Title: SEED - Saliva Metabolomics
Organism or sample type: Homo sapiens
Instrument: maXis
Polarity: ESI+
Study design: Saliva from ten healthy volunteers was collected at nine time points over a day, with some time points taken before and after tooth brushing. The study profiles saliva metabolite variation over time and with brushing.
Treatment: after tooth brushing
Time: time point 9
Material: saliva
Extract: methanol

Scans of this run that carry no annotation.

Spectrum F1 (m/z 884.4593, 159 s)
147.080,15%
157.101,26%
185.096,17%
244.135,100%
245.138,12%
283.183,8%
380.238,11%
467.270,10%
762.895,8%
884.458,80%

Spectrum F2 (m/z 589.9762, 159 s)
70.067,53%
127.090,95%
129.105,44%
155.085,100%
157.101,41%
226.124,58%
244.135,70%
283.146,34%
283.183,28%
380.236,34%

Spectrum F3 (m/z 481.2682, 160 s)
70.067,47%
126.058,20%
127.089,100%
129.105,44%
147.080,20%
155.085,97%
186.129,26%
244.134,62%
283.183,60%
380.238,61%

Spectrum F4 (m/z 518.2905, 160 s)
70.067,68%
110.074,63%
115.089,27%
126.058,29%
127.090,100%
129.105,35%
155.085,66%
226.124,47%
244.135,30%
380.236,27%

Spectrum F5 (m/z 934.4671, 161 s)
127.088,29%
147.077,7%
155.083,44%
244.131,48%
252.136,11%
331.163,12%
812.406,7%
856.930,14%
857.431,12%
934.467,100%

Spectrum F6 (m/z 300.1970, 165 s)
89.059,100%
91.053,5%
110.070,11%
112.086,5%
120.079,5%
133.084,53%
136.075,16%
177.109,14%
276.179,5%
283.169,5%

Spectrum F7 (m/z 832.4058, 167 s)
127.083,23%
129.099,18%
155.077,32%
226.113,27%
244.122,97%
283.168,18%
380.218,29%
451.181,16%
477.268,17%
832.404,100%

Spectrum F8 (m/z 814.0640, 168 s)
127.083,47%
155.077,75%
226.112,63%
244.122,100%
283.132,50%
380.218,54%
457.745,60%
623.332,60%
720.382,74%
814.064,68%

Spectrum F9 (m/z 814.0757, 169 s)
127.085,77%
155.080,100%
226.116,76%
244.126,89%
283.136,63%
380.224,68%
457.751,68%
623.341,67%
720.392,75%
814.076,62%

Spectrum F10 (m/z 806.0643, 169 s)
126.053,25%
127.085,73%
129.101,26%
155.079,100%
195.110,22%
226.116,54%
244.126,53%
252.131,29%
283.136,36%
380.224,41%

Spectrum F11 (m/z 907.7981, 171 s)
157.097,29%
185.092,19%
244.129,60%
380.228,35%
457.757,23%
598.822,26%
623.348,23%
720.400,25%
817.453,20%
907.797,100%

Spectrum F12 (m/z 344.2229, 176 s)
87.043,4%
89.059,100%
90.062,5%
133.084,71%
134.088,4%
177.110,17%
221.135,1%
239.146,3%
283.171,3%
327.197,7%

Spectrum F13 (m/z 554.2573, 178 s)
70.062,22%
127.080,11%
155.074,12%
213.112,59%
226.106,14%
268.126,11%
393.187,28%
434.207,18%
505.735,10%
554.256,100%

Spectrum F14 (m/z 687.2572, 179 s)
133.053,16%
136.068,100%
226.105,15%
248.073,21%
249.145,78%
250.149,13%
251.088,14%
277.139,44%
279.081,27%
411.127,24%

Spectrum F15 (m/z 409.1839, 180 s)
136.068,100%
137.071,8%
146.052,33%
188.061,12%
191.070,13%
205.086,10%
216.052,10%
233.078,20%
250.104,35%
287.122,5%

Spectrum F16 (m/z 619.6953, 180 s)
70.062,55%
115.080,36%
141.094,36%
155.073,26%
157.088,33%
169.087,35%
198.112,26%
226.105,100%
283.123,31%
354.157,26%

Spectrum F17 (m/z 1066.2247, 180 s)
155.072,45%
226.106,100%
283.123,40%
354.156,40%
568.214,38%
786.038,36%
786.369,38%
994.700,40%
995.199,37%
1066.223,72%

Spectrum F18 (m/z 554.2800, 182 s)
70.065,17%
127.085,11%
155.080,14%
213.121,65%
268.138,14%
279.131,12%
434.226,19%
434.730,10%
505.755,11%
554.280,100%

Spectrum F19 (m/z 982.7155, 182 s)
226.116,40%
244.126,100%
354.173,34%
451.225,31%
786.072,18%
786.405,23%
884.784,21%
885.121,34%
885.456,24%
885.789,19%

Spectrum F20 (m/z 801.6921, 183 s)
127.090,57%
155.086,88%
183.154,44%
226.125,79%
252.141,46%
451.277,58%
514.264,51%
656.034,93%
656.368,100%
656.703,61%

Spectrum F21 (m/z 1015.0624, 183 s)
127.090,18%
155.086,35%
244.137,20%
252.141,17%
548.333,23%
791.461,23%
792.464,10%
937.522,16%
938.024,14%
1015.063,100%

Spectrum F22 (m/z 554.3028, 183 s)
70.068,36%
116.074,17%
125.005,18%
127.091,33%
155.086,25%
213.130,39%
434.244,15%
505.779,14%
539.261,13%
554.301,100%

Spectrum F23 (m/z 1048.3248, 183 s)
127.090,51%
155.086,100%
226.125,28%
244.135,24%
252.141,40%
548.331,36%
984.878,31%
985.213,23%
1009.803,22%
1048.326,97%

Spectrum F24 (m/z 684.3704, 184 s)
70.068,46%
126.058,24%
127.090,80%
155.086,100%
226.125,57%
244.135,53%
252.141,22%
347.707,39%
396.235,43%
451.277,32%

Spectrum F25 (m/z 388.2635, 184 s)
87.047,4%
89.062,100%
90.066,5%
133.089,98%
134.093,6%
177.117,30%
178.120,2%
221.144,3%
327.209,4%
371.236,11%

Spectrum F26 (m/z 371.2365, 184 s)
87.047,4%
89.062,100%
90.066,4%
131.074,1%
133.089,65%
134.093,3%
177.117,13%
178.120,1%
221.145,1%
371.237,1%

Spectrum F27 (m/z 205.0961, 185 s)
100.994,64%
119.005,19%
126.047,17%
139.055,31%
145.021,100%
161.069,46%
163.032,73%
181.045,16%
183.084,15%
189.048,49%

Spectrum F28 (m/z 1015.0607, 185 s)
127.090,19%
155.086,37%
244.136,20%
252.141,15%
548.332,24%
791.458,21%
792.463,10%
937.521,15%
938.021,13%
1015.061,100%

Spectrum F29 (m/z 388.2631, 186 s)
87.047,4%
89.062,100%
90.066,5%
133.089,79%
134.093,6%
177.116,21%
178.120,2%
221.143,3%
327.210,2%
371.236,8%

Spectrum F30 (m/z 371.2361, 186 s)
87.045,5%
89.062,100%
90.066,4%
110.076,1%
133.090,66%
134.093,5%
136.081,2%
177.116,10%
239.153,2%
318.134,2%

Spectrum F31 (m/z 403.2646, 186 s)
86.099,44%
87.102,3%
128.110,3%
136.079,9%
173.133,100%
174.136,11%
199.185,4%
201.128,19%
203.144,13%
250.126,5%

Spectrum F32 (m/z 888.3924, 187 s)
136.079,23%
202.087,55%
249.166,13%
365.154,100%
366.156,20%
411.161,21%
478.239,39%
524.246,13%
641.306,14%
888.394,24%

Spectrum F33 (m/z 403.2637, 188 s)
86.099,45%
87.101,4%
110.074,8%
120.082,5%
136.080,13%
173.132,100%
174.134,5%
201.126,14%
203.143,6%
250.123,5%

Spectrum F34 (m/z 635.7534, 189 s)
175.123,41%
288.209,21%
435.280,44%
494.257,31%
537.775,100%
538.276,64%
538.777,22%
563.377,22%
586.763,54%
587.264,34%

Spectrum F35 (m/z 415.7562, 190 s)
70.067,18%
195.115,10%
197.108,24%
213.127,18%
214.135,59%
247.170,9%
261.169,11%
299.225,27%
327.222,100%
328.224,23%

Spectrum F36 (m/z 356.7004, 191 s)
86.099,40%
110.074,30%
112.090,16%
115.090,17%
120.084,100%
136.079,26%
140.085,16%
182.085,22%
197.108,78%
214.134,20%

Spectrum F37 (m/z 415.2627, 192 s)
87.046,6%
89.062,100%
90.065,5%
131.073,2%
133.089,80%
134.093,6%
177.116,15%
178.120,2%
195.126,1%
415.261,1%

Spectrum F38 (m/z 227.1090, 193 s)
100.994,41%
119.005,24%
139.054,26%
145.020,100%
161.069,73%
163.031,50%
181.042,22%
183.082,28%
189.048,83%
207.059,68%

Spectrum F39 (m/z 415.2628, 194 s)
87.047,6%
89.062,100%
90.064,4%
110.074,7%
129.105,4%
133.089,69%
134.094,5%
136.079,7%
177.115,12%
327.221,7%

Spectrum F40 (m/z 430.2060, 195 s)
89.062,22%
120.084,15%
133.088,14%
136.078,100%
137.082,13%
166.090,27%
192.106,55%
202.092,9%
237.128,20%
267.141,12%

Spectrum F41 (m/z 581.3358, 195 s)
70.067,11%
214.134,14%
247.171,11%
261.169,34%
279.140,100%
280.143,17%
309.696,34%
310.197,18%
327.221,27%
358.223,15%

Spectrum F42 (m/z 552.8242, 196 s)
70.068,19%
136.079,25%
184.130,72%
195.118,19%
246.129,18%
247.112,22%
270.198,44%
279.140,100%
280.142,20%
281.185,36%

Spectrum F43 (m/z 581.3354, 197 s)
70.067,15%
214.134,15%
247.172,15%
261.169,40%
279.140,100%
280.143,17%
309.696,39%
310.197,18%
327.221,36%
358.224,14%

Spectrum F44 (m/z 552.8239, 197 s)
70.067,25%
184.130,64%
195.117,18%
233.160,23%
270.198,44%
279.140,100%
280.142,15%
281.185,29%
281.687,19%
529.324,14%

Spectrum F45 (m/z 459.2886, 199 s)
87.046,6%
89.062,100%
90.066,5%
131.074,4%
133.089,87%
134.092,8%
175.100,2%
177.116,24%
178.118,2%
221.143,2%

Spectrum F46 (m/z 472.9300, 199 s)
87.047,5%
89.062,85%
131.073,3%
133.089,100%
134.092,5%
175.100,3%
177.116,38%
221.143,6%
415.261,3%
459.288,14%

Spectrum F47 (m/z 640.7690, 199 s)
133.064,40%
136.078,100%
137.082,16%
185.060,10%
213.056,10%
230.081,11%
231.066,22%
248.092,34%
249.163,16%
279.104,19%

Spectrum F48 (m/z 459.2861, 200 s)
70.068,5%
89.062,100%
90.065,11%
107.071,4%
120.082,6%
129.103,17%
133.088,87%
134.090,9%
136.080,4%
177.115,15%

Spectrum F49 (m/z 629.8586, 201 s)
261.168,23%
279.138,100%
280.141,17%
295.697,25%
309.695,64%
310.195,21%
358.221,38%
358.722,25%
406.748,19%
544.283,15%

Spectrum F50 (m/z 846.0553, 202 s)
244.096,40%
365.700,50%
381.180,43%
426.203,57%
458.241,100%
555.246,68%
563.819,42%
607.336,40%
730.393,62%
813.394,40%

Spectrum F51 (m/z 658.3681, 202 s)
169.099,28%
226.122,18%
263.144,16%
279.137,100%
338.204,34%
386.732,42%
394.213,24%
435.257,19%
544.281,15%
585.306,16%

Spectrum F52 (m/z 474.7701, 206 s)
70.067,45%
120.083,23%
126.058,41%
167.121,21%
195.116,74%
266.154,29%
279.139,100%
363.209,42%
389.225,21%
460.263,36%

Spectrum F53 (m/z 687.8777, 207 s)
229.158,10%
268.145,5%
383.234,5%
434.241,4%
480.289,14%
481.292,4%
618.321,5%
631.334,7%
631.835,4%
687.876,100%

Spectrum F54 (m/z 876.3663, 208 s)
157.100,16%
185.095,27%
219.137,16%
316.192,100%
317.195,18%
339.171,11%
403.225,24%
453.217,11%
582.259,17%
697.290,12%

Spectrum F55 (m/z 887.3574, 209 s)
157.100,11%
185.095,25%
219.138,16%
316.192,100%
317.195,19%
339.174,10%
403.226,25%
453.215,9%
582.261,19%
697.289,10%

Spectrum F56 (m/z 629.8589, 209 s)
247.170,14%
261.168,31%
279.139,100%
295.697,32%
309.695,79%
310.197,28%
311.189,16%
358.222,63%
358.723,29%
406.749,24%

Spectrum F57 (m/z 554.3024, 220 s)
120.082,51%
181.118,42%
195.115,76%
219.152,43%
279.138,89%
292.169,47%
376.191,62%
389.223,100%
473.245,27%
486.275,28%

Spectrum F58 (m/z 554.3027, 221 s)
120.082,50%
126.057,26%
181.117,42%
195.115,67%
219.152,40%
279.137,80%
292.168,47%
376.190,49%
389.222,100%
473.244,27%

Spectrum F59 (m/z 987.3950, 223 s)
86.098,25%
203.141,30%
500.313,33%
938.407,100%
938.908,98%
939.411,53%
941.416,90%
941.919,71%
942.415,30%
987.394,76%

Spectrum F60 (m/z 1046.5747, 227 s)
438.239,23%
535.292,53%
536.295,16%
609.346,12%
632.345,43%
633.348,14%
729.398,100%
730.401,42%
876.467,13%
1046.574,76%
